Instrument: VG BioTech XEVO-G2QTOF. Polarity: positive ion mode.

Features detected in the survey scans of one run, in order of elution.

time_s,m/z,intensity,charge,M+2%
471,160.095,1.4e2,-,-
471,163.035,1.3e2,-,-
471,225.167,1.4e2,-,-
472,186.976,2.3e2,-,-
472,213.184,1.9e2,-,-
472,130.010,1.6e2,-,-
473,158.961,4.0e2,-,-
473,110.019,2.8e2,-,-
473,227.194,1.7e2,-,-
473,102.036,1.4e2,-,-
474,415.227,5.9e2,-,-
474,532.331,3.5e2,-,-
475,525.226,7.2e2,-,-
475,268.174,3.9e2,-,-
475,345.211,2.8e2,-,-
475,186.980,1.5e2,-,-
475,143.039,1.4e2,-,-
476,451.250,6.8e2,-,-
476,327.195,3.8e2,-,-
476,184.982,3.6e2,-,-
476,487.270,2.6e2,-,-
476,504.294,1.5e2,-,-
476,504.304,2.0e2,-,-
476,140.991,1.4e2,-,-
476,199.168,1.3e2,-,-
476,514.313,3.0e2,-,-
477,223.982,1.5e2,-,-
478,454.263,8.0e2,1,-
478,986.590,6.8e2,-,-
478,125.096,6.2e2,-,-
478,435.253,5.7e2,1,-
478,417.241,4.7e2,-,-
478,517.335,3.8e2,-,-
478,469.259,3.0e2,-,-
478,258.635,2.8e2,-,-
478,279.149,2.1e2,-,-
478,959.562,1.9e2,-,-
478,269.211,1.8e2,-,-
478,297.118,1.8e2,-,-
478,141.980,1.5e2,-,-
478,493.246,1.4e2,-,-
478,296.121,5.3e2,2,-
478,123.079,3.7e2,-,-
478,502.317,2.6e2,-,-
478,274.605,1.8e2,-,-
478,399.237,1.3e2,-,-
478,493.261,1.3e2,-,-
479,979.517,3.7e2,-,-
479,266.165,1.5e2,-,-
480,437.273,1.4e2,-,-
482,223.990,1.9e2,-,-
482,130.008,2.4e2,-,-
482,437.264,2.2e2,-,-
483,269.206,1.6e2,-,-
483,167.142,1.4e2,-,-
483,530.287,1.6e2,-,-
483,131.534,1.3e2,-,-
483,110.023,1.3e2,-,-
483,497.272,2.8e2,-,-
483,195.990,2.0e2,-,-
484,160.098,1.5e2,-,-
484,624.275,1.3e2,-,-
484,171.151,1.6e2,-,-
484,295.228,1.5e2,-,-
484,297.245,1.4e2,-,-
484,268.178,1.9e2,-,-
484,1007.083,1.6e2,-,-
484,495.254,1.5e2,-,-
484,495.246,1.6e2,-,-
485,267.175,5.7e2,-,-
485,190.961,1.4e2,-,-
485,149.932,1.4e2,-,-
485,147.930,1.6e2,-,-
485,163.038,1.4e2,-,-
486,111.118,2.0e2,-,-
486,130.050,1.5e2,-,-
486,293.208,1.3e2,-,-
486,153.134,1.6e2,-,-
486,268.172,1.5e2,-,-
486,141.983,1.5e2,-,-
487,281.248,3.6e2,-,-
487,129.127,3.3e2,-,-
487,156.992,1.7e2,-,-
487,282.597,2.5e2,2,-
487,184.080,1.7e2,-,-
487,130.005,1.7e2,-,-
488,468.241,2.6e2,-,-
488,225.170,2.0e2,-,-
488,432.232,1.4e2,-,-
488,523.214,4.2e2,-,-
488,500.352,1.5e2,-,-
488,195.994,1.4e2,-,-
488,472.310,5.7e2,-,-
488,419.257,2.8e2,-,-
488,401.247,2.0e2,-,-
488,273.593,1.7e2,-,-
488,438.263,1.4e2,-,-
489,437.270,5.1e2,-,-
489,163.041,2.2e2,-,-
489,297.242,1.4e2,-,-
489,500.330,4.1e2,-,-
489,269.190,2.0e2,-,-
489,473.304,1.7e2,-,-
489,140.996,1.6e2,-,-
489,190.958,1.3e2,-,-
491,470.291,4.6e2,-,-
491,491.219,4.3e2,-,-
491,499.324,2.4e2,-,-
491,113.017,2.0e2,-,-
491,186.955,1.5e2,-,-
491,486.292,6.6e2,1,-
491,514.318,6.6e2,-,-
491,188.956,1.9e2,-,-
491,493.228,1.6e2,-,-
491,94.045,1.5e2,-,-
491,295.231,1.4e2,-,-
491,285.180,1.4e2,-,-
492,486.274,2.8e2,-,-
492,269.208,1.4e2,-,-
492,498.322,6.4e2,-,-
492,112.518,2.3e2,-,-
492,130.965,1.6e2,-,-
492,492.220,1.4e2,-,-
492,186.982,2.6e2,-,-
492,128.106,1.7e2,-,-
492,507.205,1.6e2,-,-
492,439.280,2.3e2,-,-
492,279.233,2.1e2,-,-
492,131.533,1.5e2,-,-
492,156.988,1.4e2,-,-
492,391.262,1.4e2,-,-
493,283.169,6.0e2,1,-
493,233.190,4.2e2,-,-
493,265.159,3.4e2,-,-
493,515.310,1.7e2,-,-
493,151.036,1.4e2,-,-
493,415.216,1.4e2,-,-
493,281.244,3.0e2,-,-
493,525.247,3.4e2,1,-
493,470.274,2.3e2,-,-
493,307.223,1.6e2,-,-
493,469.282,1.5e2,-,-
493,507.217,2.1e2,-,-
493,504.314,1.3e2,-,-
494,141.983,1.9e2,-,-
494,460.268,1.4e2,-,-
494,269.196,2.5e2,-,-
494,171.151,2.0e2,-,-
494,156.990,1.6e2,-,-
494,335.247,1.5e2,-,-
494,251.192,1.3e2,-,-
494,279.237,1.3e2,-,-
494,335.256,2.9e2,-,-
494,142.125,2.1e2,-,-
494,182.987,1.4e2,-,-
494,499.313,1.3e2,-,-
494,90.510,1.3e2,-,-
494,258.279,3.6e2,-,-
494,157.998,3.2e2,-,-
494,471.274,2.5e2,-,-
495,449.237,3.1e2,-,-
495,130.007,2.5e2,-,-
495,227.201,1.6e2,-,-
495,269.189,3.3e2,-,-
495,608.303,1.9e2,-,-
495,213.183,1.6e2,-,-
495,139.987,3.3e2,-,-
495,483.240,3.0e2,-,-
495,283.172,1.7e2,-,-
495,258.286,1.5e2,-,-
495,110.022,1.4e2,-,-
495,190.956,1.8e2,-,-
496,224.165,7.5e2,-,-
496,158.002,3.7e2,-,-
496,142.122,3.2e2,-,-
496,608.289,1.4e2,-,-
496,483.235,3.2e2,1,-
496,147.933,2.2e2,-,-
496,169.087,3.0e2,-,-
496,267.181,1.5e2,-,-
496,285.187,3.2e2,-,-
496,279.229,3.1e2,-,-
496,491.216,2.1e2,-,-
497,453.261,2.1e2,-,-
497,449.228,1.9e2,-,-
497,269.192,2.2e2,-,-
497,511.252,2.1e2,-,-
497,149.928,1.6e2,-,-
497,493.233,1.5e2,-,-
497,518.351,2.7e2,-,-
497,163.038,2.5e2,-,-
497,184.981,4.1e2,-,-
497,437.267,2.9e2,-,-
497,297.238,2.0e2,-,-
498,186.980,2.4e2,-,-
498,223.983,1.9e2,-,-
498,267.172,3.7e2,-,-
498,171.097,1.9e2,-,-
498,171.148,1.9e2,-,-
498,286.185,1.5e2,-,-
498,455.280,1.5e2,-,-
498,240.160,1.4e2,-,-
498,149.933,1.3e2,-,-
498,113.016,1.4e2,-,-
499,335.261,4.3e2,-,-
499,449.236,1.6e2,-,-
499,160.095,1.4e2,-,-
499,213.186,1.4e2,-,-
499,111.114,2.6e2,-,-
499,140.996,1.7e2,-,-
499,111.117,3.1e2,-,-
500,281.247,3.8e2,-,-
500,182.960,1.6e2,-,-
501,405.278,5.0e2,-,-
501,110.019,3.0e2,-,-
501,113.014,2.3e2,-,-
501,199.165,2.2e2,-,-
501,447.248,2.1e2,-,-
501,91.501,1.9e2,-,-
501,419.266,1.7e2,-,-
501,223.990,1.3e2,-,-
502,158.960,3.2e2,-,-
502,500.333,2.4e2,-,-
502,165.984,1.5e2,-,-
502,443.313,1.7e2,-,-
502,350.169,1.5e2,-,-
502,406.280,1.5e2,-,-
503,139.986,2.4e2,-,-
503,498.318,1.4e2,-,-
503,659.378,2.6e2,-,-
503,350.677,2.3e2,-,-
503,694.408,2.2e2,-,-
503,358.162,2.0e2,-,-
503,515.318,1.9e2,-,-
503,199.171,1.6e2,-,-
503,447.252,1.4e2,-,-
503,437.272,1.3e2,-,-
503,267.174,5.5e2,-,-
503,368.148,3.4e2,-,-
503,453.272,1.9e2,-,-
503,453.254,1.9e2,-,-
503,130.048,1.7e2,-,-
503,608.274,1.7e2,-,-
503,699.352,1.4e2,-,-
504,190.958,1.3e2,-,-
504,695.402,1.4e2,-,-
504,715.326,4.7e2,1,-
504,139.989,3.6e2,-,-
504,368.651,1.9e2,-,-
505,515.326,1.5e2,-,-
505,497.307,2.8e2,-,-
505,497.322,2.1e2,-,-
505,169.085,2.8e2,-,-
505,279.236,1.8e2,-,-
505,488.304,1.5e2,-,-
506,262.226,1.6e2,-,-
506,99.513,1.5e2,-,-
506,279.226,3.5e2,-,-
507,186.981,2.2e2,-,-
507,131.532,2.1e2,-,-
507,516.339,1.8e2,-,-
507,225.171,1.4e2,-,-
507,190.956,2.4e2,-,-
507,267.179,2.1e2,-,-
507,158.965,2.1e2,-,-
507,91.505,1.7e2,-,-
507,429.235,1.3e2,-,-
507,223.988,1.4e2,-,-
508,184.985,4.8e2,-,-
508,283.173,1.8e2,-,-
508,156.992,1.6e2,-,-
508,354.265,1.5e2,-,-
508,147.930,1.4e2,-,-
508,112.519,2.3e2,-,-
508,279.231,3.7e2,-,-
508,281.245,2.1e2,-,-
508,160.095,1.7e2,-,-
508,190.960,1.6e2,-,-
509,141.981,1.8e2,-,-
509,418.247,1.6e2,-,-
509,381.078,1.4e2,-,-
509,336.260,1.8e2,-,-
509,182.962,1.6e2,-,-
509,151.033,1.5e2,-,-
509,417.241,3.0e2,-,-
509,169.085,2.9e2,-,-
509,435.255,2.8e2,-,-
509,110.020,2.3e2,-,-
509,195.992,1.5e2,-,-
509,498.324,3.3e2,-,-
509,140.998,2.5e2,-,-
509,143.040,1.5e2,-,-
510,476.271,6.9e2,-,-
510,158.002,3.3e2,-,-
510,451.240,2.8e2,-,-
510,280.236,1.8e2,-,-
510,149.928,1.5e2,-,-
510,188.956,2.1e2,-,-
510,186.975,1.6e2,-,-
510,470.282,1.5e2,-,-
512,520.327,2.4e2,-,-
512,492.276,2.2e2,-,-
513,267.174,4.0e2,-,-
513,455.275,3.8e2,-,-
513,335.196,1.6e2,-,-
513,112.518,3.1e2,-,-
513,163.038,2.1e2,-,-
513,452.242,1.8e2,-,-
513,491.219,1.8e2,-,-
513,295.228,1.7e2,-,-
513,335.260,5.5e2,-,-
513,111.521,3.8e2,-,-
513,470.292,1.8e2,-,-
513,281.244,1.7e2,-,-
513,225.164,1.5e2,-,-
513,226.182,1.3e2,-,-
513,128.108,2.0e2,-,-
513,130.049,1.5e2,-,-
513,160.097,1.4e2,-,-
513,149.932,1.3e2,-,-
514,297.241,2.8e2,-,-
514,186.982,2.7e2,-,-
514,130.006,2.0e2,-,-
514,131.532,1.6e2,-,-
515,519.332,3.2e2,-,-
515,453.263,1.8e2,-,-
515,113.016,2.1e2,-,-
515,140.992,1.8e2,-,-
515,608.287,1.6e2,-,-
515,498.324,1.8e2,-,-
516,353.266,2.9e2,1,-
516,279.230,2.8e2,-,-
516,130.051,1.6e2,-,-
516,335.252,3.1e2,-,-
516,337.270,1.8e2,-,-
516,211.170,1.8e2,-,-
516,169.089,1.3e2,-,-
516,186.978,2.5e2,-,-
516,519.319,1.8e2,-,-
516,451.249,1.5e2,-,-
516,110.020,2.5e2,-,-
516,297.243,2.4e2,-,-
516,281.247,1.8e2,-,-
516,213.187,1.5e2,-,-
517,267.179,2.2e2,-,-
517,251.197,1.3e2,-,-
517,163.042,2.0e2,-,-
517,158.120,1.4e2,-,-
517,437.278,1.9e2,-,-
517,147.928,1.7e2,-,-
517,90.506,5.1e2,-,-
517,279.235,4.0e2,-,-
517,188.958,1.9e2,-,-
517,131.531,1.6e2,-,-
517,121.063,1.5e2,-,-
518,335.260,2.9e2,-,-
518,141.982,2.7e2,-,-
518,156.989,1.8e2,-,-
518,91.503,1.7e2,-,-
518,140.993,1.4e2,-,-
518,113.019,2.3e2,-,-
518,608.291,1.4e2,-,-
518,337.274,1.7e2,-,-
519,279.232,2.8e2,-,-
519,335.265,2.7e2,-,-
519,186.981,2.6e2,-,-
519,176.092,1.3e2,-,-
519,293.216,2.3e2,-,-
519,469.272,1.3e2,-,-
519,128.104,2.1e2,-,-
519,470.267,1.4e2,-,-
520,469.255,2.8e2,-,-
520,281.247,2.1e2,-,-
520,91.507,1.6e2,-,-
520,149.931,1.4e2,-,-
521,472.299,3.5e2,-,-
521,500.332,3.4e2,-,-
521,110.018,2.9e2,-,-
521,455.278,2.6e2,-,-
521,151.035,1.5e2,-,-
522,518.323,5.3e2,1,-
522,90.509,4.8e2,-,-
522,438.269,3.8e2,-,-
522,518.335,3.6e2,-,-
522,493.242,2.9e2,-,-
523,493.232,2.6e2,1,-
523,91.502,2.3e2,-,-
523,182.963,1.9e2,-,-
523,501.342,1.3e2,-,-
523,437.274,6.1e2,-,-
523,472.308,4.5e2,-,-
523,267.174,2.3e2,-,-
523,130.047,1.7e2,-,-
523,142.122,3.3e2,-,-
523,113.016,3.2e2,-,-
523,158.001,3.0e2,-,-
523,158.963,2.7e2,-,-
523,279.229,1.7e2,-,-
524,101.071,1.5e2,-,-
524,223.987,1.4e2,-,-
